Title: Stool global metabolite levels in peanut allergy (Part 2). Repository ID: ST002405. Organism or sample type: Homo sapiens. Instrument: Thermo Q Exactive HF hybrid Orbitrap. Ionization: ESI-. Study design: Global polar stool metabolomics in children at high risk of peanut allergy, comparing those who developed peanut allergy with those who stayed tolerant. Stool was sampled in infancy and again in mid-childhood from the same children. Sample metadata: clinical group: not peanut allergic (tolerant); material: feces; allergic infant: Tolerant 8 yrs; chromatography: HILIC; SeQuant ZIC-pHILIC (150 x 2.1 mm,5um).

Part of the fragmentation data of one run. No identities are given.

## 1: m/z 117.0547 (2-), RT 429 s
m/z 71.0491,1000 73.5975,34 73.6026,28 76.6790,32 76.8284,32 80.1667,29 80.1818,31 83.7858,28 83.8032,32 83.9045,31 83.9122,34 83.9456,30 86.3554,38 87.9268,30 87.9336,34 87.9727,33 99.0433,142 107.8720,35 115.0382,49 117.0547,604 132.6862,29 133.0812,49.

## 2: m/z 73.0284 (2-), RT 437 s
m/z 73.0285,1000.

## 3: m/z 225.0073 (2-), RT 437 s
m/z 59.0127,5 71.0125,19 79.9563,164 80.9641,38 85.0283,6 132.9954,5 133.0861,5 134.9747,19 148.9904,6 155.2295,5 165.0554,17 176.9862,5 181.1232,18 206.9972,55 225.0075,1000.

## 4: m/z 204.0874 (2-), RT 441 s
m/z 58.0287,50 69.0333,10 79.9563,148 82.0283,10 85.0284,32 94.0289,385 98.0599,11 100.0395,34 110.0238,108 116.0705,22 124.0398,37 140.0708,48 142.0654,21 155.1773,10 158.0816,201 162.0766,10 168.0664,10 173.9862,129 186.0766,109 204.0876,1000.

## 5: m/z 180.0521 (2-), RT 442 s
m/z 66.0087,73 79.0162,13 92.0114,17 92.0244,52 93.0192,6 110.0343,6 120.0063,23 121.0379,8 122.0228,62 123.0059,15 135.0304,285 137.0463,48 155.0318,6 163.0256,166 165.0285,34 180.0524,1000.

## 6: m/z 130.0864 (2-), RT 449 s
m/z 54.1239,11 70.2079,13 70.6918,13 73.2314,10 76.3799,11 76.4448,13 76.4494,14 79.8842,16 83.5325,12 83.5564,12 87.4873,12 96.2356,13 96.2426,12 101.0310,10 101.0833,11 106.2745,10 107.8743,15 112.0381,13 118.1759,11 130.0865,1000 133.3644,10 139.7775,11.

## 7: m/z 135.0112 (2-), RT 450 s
m/z 60.9742,247 63.9610,921 70.1279,182 73.1449,222 76.3497,170 76.9690,697 77.9311,218 79.7765,204 79.7818,185 79.9560,946 80.0750,172 83.3778,209 83.4579,234 83.4645,169 83.4716,282 91.5757,179 92.0242,1000 96.1399,203 106.2209,202 107.8660,305 121.7685,250 133.2720,242.

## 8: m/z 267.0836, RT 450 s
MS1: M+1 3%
m/z 61.9873,779 100.0388,12 107.8733,10 116.0702,11 158.0813,26 186.0765,26 204.0876,1000.

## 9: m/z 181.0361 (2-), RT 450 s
m/z 66.0087,6 69.0082,16 70.6914,6 70.6954,6 76.9313,5 83.0240,20 84.0589,5 84.1188,6 84.1478,5 96.0192,19 96.2217,7 110.0350,17 122.0226,10 123.0069,6 132.9305,6 136.0350,33 138.0301,173 155.0406,7 164.0284,27 166.0129,8 181.0366,1000.

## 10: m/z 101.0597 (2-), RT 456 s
m/z 56.9947,145 58.9353,18 60.9919,86 73.4876,17 73.7355,15 76.9693,21 76.9987,24 80.1689,18 84.0588,19 96.2251,18 101.0599,1000 107.8799,17.

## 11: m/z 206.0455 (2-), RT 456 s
m/z 77.0188,11 118.0290,40 119.0497,12 120.0448,52 132.0452,53 133.0475,11 134.0603,51 144.0447,23 147.0320,134 155.1864,11 159.0320,34 160.0399,641 160.0862,13 162.0556,1000 176.0348,11 183.3441,10 188.0349,64 206.0458,539.

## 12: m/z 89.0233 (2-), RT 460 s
m/z 50.8366,13 51.1692,14 53.2519,15 59.0126,23 70.5815,14 70.7821,19 70.8433,18 70.8473,17 73.8935,17 77.1226,18 77.1356,18 77.2827,16 80.4963,18 84.5507,16 86.3623,24 89.0235,1000 96.2221,21 101.1444,16 107.8791,17.

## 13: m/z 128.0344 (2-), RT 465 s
m/z 50.6035,18 55.6467,15 58.9317,28 70.3968,16 76.6878,25 76.7537,20 76.7602,22 79.9586,19 80.0307,20 83.8222,18 86.3571,23 87.7691,18 92.3784,21 96.2180,28 101.3246,18 128.0345,1000 133.5984,21 141.0989,15.

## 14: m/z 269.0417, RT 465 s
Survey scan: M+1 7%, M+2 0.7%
m/z 61.9873,1000 160.0399,11 162.0556,30 206.0459,158.

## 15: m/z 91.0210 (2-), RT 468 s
m/z 59.0126,41 59.9662,104 74.9898,1000 75.9611,46 76.3114,10 91.0212,166 93.0004,713.

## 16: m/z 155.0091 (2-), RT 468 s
m/z 111.0191,1000 111.0435,19 155.0098,41.

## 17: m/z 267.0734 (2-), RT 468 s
m/z 61.9873,31 92.0245,151 108.0195,109 126.0298,43 135.0305,1000 204.0872,32 267.0739,988.

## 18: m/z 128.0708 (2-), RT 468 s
m/z 58.9338,17 64.4125,12 76.6645,12 77.9401,16 79.4788,13 79.6406,13 83.2986,12 83.3531,11 86.3584,16 107.8747,18 128.0708,1000.

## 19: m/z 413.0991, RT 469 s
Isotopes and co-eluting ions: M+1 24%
m/z 118.0289,22 120.0447,43 132.0445,25 132.9491,11 134.0604,36 144.0448,12 147.0321,96 160.0398,70 162.0555,291 206.0458,1000.

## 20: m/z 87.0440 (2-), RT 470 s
m/z 52.6848,13 52.9654,10 58.1252,11 58.9363,13 62.6496,12 65.1784,14 70.6956,16 70.7217,17 70.9013,14 73.7603,15 77.0032,21 77.9434,14 80.4651,16 84.3600,12 87.0442,1000 96.2243,14 101.1446,13.

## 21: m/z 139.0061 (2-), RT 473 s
m/z 79.9563,511 80.9641,98 95.0603,8 136.9905,16 139.0063,1000.

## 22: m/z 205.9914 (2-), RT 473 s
m/z 108.0447,12 118.0289,59 119.0494,19 120.0446,57 132.0446,43 134.0603,63 144.0448,26 147.0319,167 160.0399,217 162.0555,1000 176.0349,13 188.0350,88.

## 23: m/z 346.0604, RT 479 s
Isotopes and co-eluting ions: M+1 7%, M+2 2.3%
m/z 79.9563,265 80.9642,44 139.0063,1000.

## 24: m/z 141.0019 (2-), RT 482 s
m/z 79.9563,25 81.9522,504 81.9602,74 82.9600,100 96.9588,7 141.0015,1000.

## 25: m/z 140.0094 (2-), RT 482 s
m/z 58.9351,5 76.9355,7 76.9806,6 79.9564,510 80.9558,122 80.9643,78 81.9631,19 84.0702,6 84.0900,5 84.1360,6 133.0569,5 137.9936,6 140.0097,1000 155.1933,8.

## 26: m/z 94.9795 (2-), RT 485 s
m/z 76.9690,1000 94.9796,416.

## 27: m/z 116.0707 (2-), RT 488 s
m/z 70.7304,34 73.2336,30 73.8727,36 77.0123,45 77.0723,48 80.4820,42 80.5919,45 84.1755,27 86.3619,38 96.2245,51 107.8787,34 116.0708,1000 121.7857,40 122.2127,28 124.2661,29.

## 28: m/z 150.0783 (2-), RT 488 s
m/z 80.0776,11 85.0284,44 85.0651,12 87.0437,13 97.0652,56 111.0441,41 115.0392,108 129.0549,490 133.3536,14 141.0729,95 141.5756,13 150.0786,1000 153.0914,30 171.1019,40 183.1022,124 195.1023,15 209.1194,14 221.1544,34 239.1662,14 241.1446,30 265.1472,26 283.1549,93.

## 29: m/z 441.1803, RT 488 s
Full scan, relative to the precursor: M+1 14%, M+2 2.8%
m/z 79.9563,251 80.9642,40 139.0063,1000.

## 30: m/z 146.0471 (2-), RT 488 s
m/z 54.1259,124 64.4151,116 76.9012,138 76.9760,118 77.7705,140 80.3751,114 84.2156,123 84.3300,124 88.1634,119 92.4093,115 107.8778,117 137.0594,176 146.0460,444 151.0758,128 155.1800,171 165.0549,935 179.1072,1000 183.3351,135 191.1070,212 207.1023,192 219.9152,119 275.0938,358.
